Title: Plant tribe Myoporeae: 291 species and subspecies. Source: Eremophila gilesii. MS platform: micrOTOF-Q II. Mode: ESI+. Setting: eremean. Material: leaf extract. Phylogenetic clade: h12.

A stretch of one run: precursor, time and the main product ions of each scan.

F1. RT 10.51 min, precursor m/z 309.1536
over 25%	93.069 / 105.068 / 107.086 / 119.086 / 121.101 / 123.044 / 123.116 / 131.088 / 133.102 / 135.080 / 151.044 / 157.102 / 159.117 / 185.131 / 195.115 / 213.124 / 255.137
5 to 25%	77.039 / 79.054 / 81.071 / 91.054 / 109.026 / 134.108 / 143.087 / 145.102 / 163.080 / 169.050 / 171.082 / 171.117 / 183.116 / 209.136 / 214.131 / 227.146 / 231.144 / 245.158 / 273.147

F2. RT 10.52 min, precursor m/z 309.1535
over 25%	93.070 / 105.070 / 119.084 / 121.102 / 123.044 / 133.101 / 151.038 / 159.116 / 185.134 / 213.129 / 227.142 / 255.140
5 to 25%	79.055 / 81.071 / 91.053 / 107.084 / 109.029 / 121.063 / 122.104 / 123.117 / 131.087 / 134.106 / 135.082 / 143.085 / 145.098 / 151.070 / 157.102 / 160.118 / 169.052 / 195.117 / 199.109 / 199.148 / 209.133 / 214.134 / 231.140 / 245.151

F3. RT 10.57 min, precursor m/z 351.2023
over 25%	81.068 / 93.070 / 119.086 / 123.116 / 159.116 / 187.112 / 297.183
5 to 25%	91.053 / 95.085 / 105.067 / 107.090 / 109.060 / 111.077 / 121.103 / 124.122 / 131.088 / 133.066 / 133.102 / 135.081 / 137.098 / 151.111 / 157.104 / 160.122 / 165.089 / 165.126 / 175.111 / 177.131 / 185.128 / 189.105 / 195.117 / 205.121 / 211.113 / 213.138 / 229.107 / 299.199 / 315.194

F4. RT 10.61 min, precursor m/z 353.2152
over 25%	93.069 / 105.069 / 119.086 / 121.101 / 123.117 / 159.116 / 185.134 / 195.108 / 213.127 / 271.203 / 299.203
5 to 25%	81.071 / 96.088 / 107.085 / 109.099 / 121.067 / 122.100 / 131.083 / 133.103 / 135.087 / 145.100 / 149.094 / 153.089 / 157.099 / 160.117 / 161.135 / 169.096 / 177.089 / 183.117 / 185.099 / 186.128 / 187.156 / 199.106 / 214.129 / 215.140 / 272.205

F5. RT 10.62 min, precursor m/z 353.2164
over 25%	93.070 / 107.084 / 119.084 / 121.101 / 133.101 / 157.100 / 159.118 / 177.092 / 185.132 / 195.110 / 213.128
5 to 25%	71.048 / 81.068 / 105.070 / 113.095 / 121.061 / 123.117 / 131.083 / 135.077 / 135.115 / 145.097 / 149.095 / 151.113 / 155.086 / 159.155 / 160.122 / 173.135 / 186.134 / 197.130 / 205.122 / 214.131 / 243.143 / 271.201 / 271.239 / 281.191 / 299.207

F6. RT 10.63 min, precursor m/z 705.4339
over 25%	213.111 / 299.201 / 317.208 / 335.222 / 336.227 / 353.238
5 to 25%	123.121 / 159.122 / 161.132 / 195.095 / 271.212 / 300.199 / 317.354 / 318.211 / 336.388 / 353.286 / 354.232 / 368.289

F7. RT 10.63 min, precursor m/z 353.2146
over 25%	81.070 / 93.070 / 119.086 / 121.100 / 157.102 / 159.118 / 177.091 / 185.132 / 195.107 / 213.130 / 271.204 / 299.200
5 to 25%	71.049 / 95.082 / 105.069 / 107.051 / 107.087 / 120.090 / 121.065 / 123.120 / 131.088 / 133.101 / 135.081 / 143.086 / 145.101 / 149.098 / 150.103 / 151.078 / 153.091 / 160.124 / 161.129 / 175.115 / 197.132 / 214.130 / 253.193 / 272.202

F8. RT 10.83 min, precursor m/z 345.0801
over 25%	149.024 / 153.019 / 215.069 / 243.064 / 271.056
5 to 25%	107.047 / 128.056 / 150.025 / 154.023 / 167.040 / 173.098 / 195.033 / 216.071 / 244.077 / 272.076 / 289.078 / 290.069
up to 5%	135.044 / 135.079 / 191.808 / 215.164

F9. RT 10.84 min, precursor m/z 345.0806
over 25%	149.024 / 153.018 / 215.070 / 243.066 / 271.057
5 to 25%	107.051 / 154.019 / 167.033 / 195.029 / 216.071 / 244.069 / 272.060 / 289.071
up to 5%	133.099 / 135.041 / 138.057 / 150.033 / 159.078 / 163.042 / 225.055 / 227.107 / 245.066 / 273.065 / 290.079

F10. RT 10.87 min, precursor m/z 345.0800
over 25%	149.023 / 153.018 / 215.069 / 243.066 / 271.059
5 to 25%	107.049 / 154.022 / 167.034 / 195.032 / 244.066 / 272.065 / 289.069
up to 5%	135.046 / 150.037 / 163.037 / 216.074 / 290.079

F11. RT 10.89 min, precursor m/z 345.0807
over 25%	149.023 / 153.019 / 215.070 / 243.066 / 271.061
5 to 25%	107.049 / 150.029 / 154.021 / 195.029 / 216.073 / 244.068 / 272.064 / 289.070
up to 5%	108.051 / 167.036

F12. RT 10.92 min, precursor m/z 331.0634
over 25%	93.069 / 135.081 / 270.055 / 298.043 / 316.055
5 to 25%	69.069 / 79.053 / 81.071 / 91.053 / 105.070 / 107.049 / 107.087 / 119.084 / 121.102 / 125.063 / 137.060 / 137.100 / 145.101 / 147.087 / 149.059 / 149.093 / 159.114 / 161.095 / 165.093 / 173.144 / 175.163 / 177.117 / 187.146 / 201.136 / 215.175 / 227.108 / 242.057 / 271.062 / 286.261 / 299.052 / 317.058

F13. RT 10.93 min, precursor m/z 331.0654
over 25%	270.053 / 298.046 / 316.054
5 to 25%	81.068 / 91.056 / 93.073 / 95.084 / 105.068 / 107.056 / 107.085 / 111.043 / 119.086 / 121.060 / 121.100 / 125.058 / 131.082 / 133.065 / 135.080 / 137.096 / 145.098 / 147.080 / 159.082 / 159.116 / 163.074 / 173.092 / 183.126 / 193.118 / 242.051 / 271.061 / 273.031 / 299.057 / 317.052 / 317.104
up to 5%	123.080 / 187.117 / 211.123

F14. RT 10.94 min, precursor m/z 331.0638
over 25%	270.054 / 298.047 / 316.056
5 to 25%	79.053 / 81.070 / 91.052 / 93.070 / 95.084 / 105.070 / 107.087 / 109.061 / 119.086 / 121.064 / 121.101 / 123.080 / 131.085 / 133.104 / 135.084 / 137.057 / 137.099 / 145.100 / 147.081 / 149.094 / 159.079 / 159.113 / 161.094 / 163.118 / 173.092 / 175.116 / 187.103 / 241.120 / 242.057 / 243.061 / 271.055 / 299.053 / 317.070

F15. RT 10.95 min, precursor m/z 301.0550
over 25%	81.069 / 95.085 / 105.067 / 107.084 / 109.101 / 153.018 / 213.159 / 223.039 / 255.065 / 255.213 / 269.045 / 283.057
5 to 25%	67.053 / 91.053 / 93.070 / 117.070 / 119.084 / 121.099 / 123.116 / 131.084 / 145.099 / 147.116 / 148.983 / 157.099 / 159.117 / 161.130 / 166.995 / 187.149 / 199.147 / 201.163 / 224.043 / 225.052 / 241.044 / 242.056 / 256.068 / 284.062

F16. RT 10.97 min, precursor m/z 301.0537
over 25%	153.014 / 223.038 / 255.064 / 269.040 / 283.059
5 to 25%	79.054 / 81.069 / 93.071 / 95.086 / 105.071 / 107.091 / 109.100 / 119.084 / 121.099 / 131.085 / 143.084 / 145.102 / 147.078 / 147.118 / 148.988 / 157.097 / 159.113 / 161.099 / 161.129 / 166.997 / 173.132 / 181.009 / 185.130 / 224.042 / 225.049 / 241.053 / 242.075 / 251.034 / 255.207 / 256.067 / 284.061

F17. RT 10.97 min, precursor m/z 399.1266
over 25%	135.044
5 to 25%	136.047 / 149.018 / 173.061 / 181.088 / 182.091 / 195.066 / 201.055 / 219.100 / 247.117 / 369.129
up to 5%	143.055 / 145.118 / 259.148 / 290.114 / 319.217

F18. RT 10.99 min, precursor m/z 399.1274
over 25%	135.045
5 to 25%	136.046 / 137.059 / 160.150 / 173.092 / 181.087 / 195.064 / 201.063 / 202.055 / 249.118 / 303.057 / 369.133 / 370.121
up to 5%	109.110 / 182.083 / 251.170 / 321.129

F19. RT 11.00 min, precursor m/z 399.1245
over 25%	135.045
5 to 25%	136.044 / 143.045 / 181.089 / 195.062 / 201.055 / 249.111 / 369.125 / 370.129
up to 5%	109.078 / 123.150 / 137.050 / 149.023 / 173.086 / 173.122 / 182.129 / 195.122 / 196.072 / 202.052 / 218.113 / 338.123

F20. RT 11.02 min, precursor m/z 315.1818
over 25%	254.056 / 282.051 / 300.063
5 to 25%	77.041 / 91.051 / 93.070 / 107.083 / 116.055 / 119.085 / 121.107 / 133.065 / 135.077 / 136.015 / 145.100 / 147.081 / 155.072 / 159.119 / 170.063 / 177.124 / 220.089 / 226.060 / 227.159 / 255.058 / 257.061 / 271.058 / 283.059 / 285.049 / 299.874 / 301.068
up to 5%	169.109 / 187.114 / 299.054

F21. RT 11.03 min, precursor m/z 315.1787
over 25%	93.069 / 254.057 / 282.051 / 300.056
5 to 25%	69.076 / 81.072 / 83.088 / 91.052 / 105.071 / 119.044 / 119.083 / 121.102 / 131.092 / 133.100 / 135.079 / 145.102 / 147.080 / 159.084 / 159.117 / 161.158 / 163.078 / 183.115 / 187.112 / 211.104 / 213.124 / 238.056 / 241.113 / 255.059 / 270.051 / 283.049 / 301.066 / 301.108
up to 5%	118.084

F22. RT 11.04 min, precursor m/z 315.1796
over 25%	93.070 / 254.057 / 282.053 / 300.064
5 to 25%	105.070 / 107.086 / 109.072 / 117.068 / 121.097 / 123.076 / 131.086 / 133.100 / 134.120 / 135.084 / 136.015 / 145.096 / 149.106 / 151.073 / 157.096 / 159.114 / 161.139 / 172.079 / 173.098 / 177.126 / 181.117 / 187.108 / 187.140 / 190.110 / 197.131 / 213.138 / 241.128 / 255.062 / 282.156 / 283.050 / 284.075 / 301.070

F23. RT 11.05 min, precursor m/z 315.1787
over 25%	93.069 / 159.114 / 254.052 / 282.051 / 300.061
5 to 25%	81.068 / 91.056 / 95.050 / 95.085 / 105.069 / 107.086 / 109.073 / 119.081 / 121.068 / 133.099 / 135.081 / 136.011 / 137.094 / 145.059 / 147.077 / 149.058 / 157.103 / 159.079 / 169.096 / 185.124 / 187.111 / 195.115 / 205.120 / 229.121 / 241.125 / 255.058 / 259.907 / 266.086 / 283.065 / 285.068 / 301.064

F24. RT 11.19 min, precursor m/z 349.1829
over 25%	93.069 / 121.101
5 to 25%	67.055 / 79.051 / 81.070 / 83.082 / 95.086 / 105.068 / 107.087 / 111.073 / 119.089 / 122.103 / 123.116 / 131.084 / 133.067 / 135.081 / 139.108 / 149.063 / 151.078 / 157.103 / 161.133 / 165.057 / 167.068 / 169.090 / 173.080 / 175.111 / 177.092 / 187.121 / 191.076 / 213.135 / 227.101 / 243.177 / 245.114 / 267.170 / 295.167 / 331.186

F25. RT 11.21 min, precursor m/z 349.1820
over 25%	121.101
5 to 25%	71.047 / 79.053 / 81.071 / 83.046 / 93.070 / 94.075 / 95.084 / 103.073 / 105.069 / 109.025 / 119.085 / 121.062 / 123.112 / 131.080 / 135.077 / 143.019 / 143.081 / 147.081 / 149.101 / 151.073 / 151.118 / 153.050 / 159.120 / 161.092 / 165.077 / 189.118 / 195.114 / 209.096 / 267.176 / 267.223
up to 5%	154.090 / 159.080 / 203.103 / 213.138 / 302.854

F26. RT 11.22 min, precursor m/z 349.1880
over 25%	121.102
5 to 25%	81.070 / 93.068 / 95.087 / 97.073 / 107.091 / 109.061 / 119.055 / 119.085 / 121.059 / 122.104 / 123.089 / 123.121 / 125.054 / 147.107 / 151.075 / 157.104 / 159.113 / 165.100 / 167.091 / 178.125 / 187.112 / 211.117 / 221.111 / 229.113 / 267.184 / 279.208 / 295.162 / 296.179
up to 5%	105.072 / 123.041 / 135.081 / 214.159 / 243.129 / 249.149 / 313.180

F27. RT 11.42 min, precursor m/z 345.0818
over 25%	287.055 / 312.061 / 315.054 / 330.076
5 to 25%	111.082 / 129.094 / 134.104 / 135.040 / 147.077 / 163.078 / 173.087 / 175.076 / 185.093 / 201.233 / 225.086 / 226.095 / 243.058 / 283.196 / 284.071 / 288.056 / 300.033 / 313.067 / 313.116 / 315.129 / 329.058 / 331.079

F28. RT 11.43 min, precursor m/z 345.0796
over 25%	287.054 / 312.062 / 313.066 / 315.046 / 330.072
5 to 25%	133.097 / 134.094 / 147.079 / 149.053 / 175.077 / 284.071 / 288.070 / 311.053 / 329.073 / 331.083
up to 5%	107.084 / 109.072 / 135.115 / 163.071 / 239.139 / 243.130 / 258.068 / 285.078 / 316.048

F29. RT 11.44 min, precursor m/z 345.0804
over 25%	287.053 / 312.061 / 315.046 / 330.070
5 to 25%	105.069 / 109.032 / 137.134 / 163.116 / 175.072 / 256.084 / 269.060 / 284.071 / 285.070 / 286.110 / 288.057 / 296.076 / 311.052 / 313.063 / 313.137 / 314.104 / 316.046 / 329.068 / 331.074
up to 5%	147.114

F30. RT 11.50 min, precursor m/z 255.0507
over 25%	67.055 / 107.085 / 109.102 / 153.015 / 161.132

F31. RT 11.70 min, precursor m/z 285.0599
over 25%	93.068 / 95.084 / 105.065 / 119.086 / 121.100 / 135.115 / 147.121 / 159.116 / 242.059 / 270.051
5 to 25%	69.071 / 81.068 / 83.083 / 107.088 / 123.119 / 131.086 / 133.106 / 149.139 / 153.013 / 175.145 / 175.179 / 199.151 / 243.059

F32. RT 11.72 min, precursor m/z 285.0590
over 25%	81.071 / 119.084 / 242.058 / 270.051
5 to 25%	93.071 / 95.087 / 105.067 / 107.085 / 109.098 / 121.102 / 131.909 / 147.131 / 151.116 / 153.017 / 171.119 / 243.068 / 271.058

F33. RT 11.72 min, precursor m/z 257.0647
over 25%	131.049 / 153.018
5 to 25%	103.055 / 255.065
up to 5%	79.049 / 91.053 / 104.056 / 107.049 / 123.042 / 131.097 / 132.050 / 151.042 / 154.022 / 173.061 / 215.065

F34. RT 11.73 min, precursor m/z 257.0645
over 25%	131.049 / 153.018
5 to 25%	103.055 / 154.022 / 255.063
up to 5%	68.999 / 91.055 / 107.047 / 132.052 / 173.060

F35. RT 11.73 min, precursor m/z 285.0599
over 25%	242.056 / 270.053
5 to 25%	93.068 / 95.091 / 107.084 / 109.141 / 119.090 / 120.087 / 131.094 / 133.062 / 133.104 / 145.105 / 157.102 / 159.044 / 199.145 / 243.062 / 271.051

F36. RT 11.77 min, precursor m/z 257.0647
over 25%	131.049 / 153.019
5 to 25%	103.055 / 154.022
up to 5%	91.054 / 107.047 / 132.052 / 151.038 / 173.057

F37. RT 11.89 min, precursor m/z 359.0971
over 25%	149.024 / 153.018 / 215.066 / 243.063 / 271.062
5 to 25%	71.050 / 107.048 / 154.020 / 167.037 / 195.031 / 216.069 / 244.067 / 272.068 / 289.076
up to 5%	139.121 / 160.150

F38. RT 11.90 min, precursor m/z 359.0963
over 25%	71.049 / 149.024 / 153.018 / 215.068 / 243.065 / 271.059 / 289.073
5 to 25%	107.048 / 154.020 / 195.028 / 216.074 / 244.069 / 272.058
up to 5%	71.945 / 135.047 / 150.026 / 153.066 / 154.052 / 177.156 / 195.101 / 207.112 / 286.249 / 290.074

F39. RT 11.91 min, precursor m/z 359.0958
over 25%	71.048 / 149.024 / 153.018 / 215.070 / 243.067 / 271.059 / 289.070
5 to 25%	107.049 / 154.023 / 195.038 / 216.079 / 244.068 / 290.070
up to 5%	72.045 / 150.028 / 165.163 / 167.037 / 196.025 / 225.051 / 272.065

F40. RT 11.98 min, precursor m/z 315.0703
over 25%	300.062
5 to 25%	67.050 / 83.045 / 95.086 / 133.062 / 135.082 / 147.056 / 148.084 / 149.052 / 159.082 / 159.121 / 166.126 / 173.100 / 187.141 / 301.064 / 302.067
up to 5%	119.088 / 181.101 / 300.160
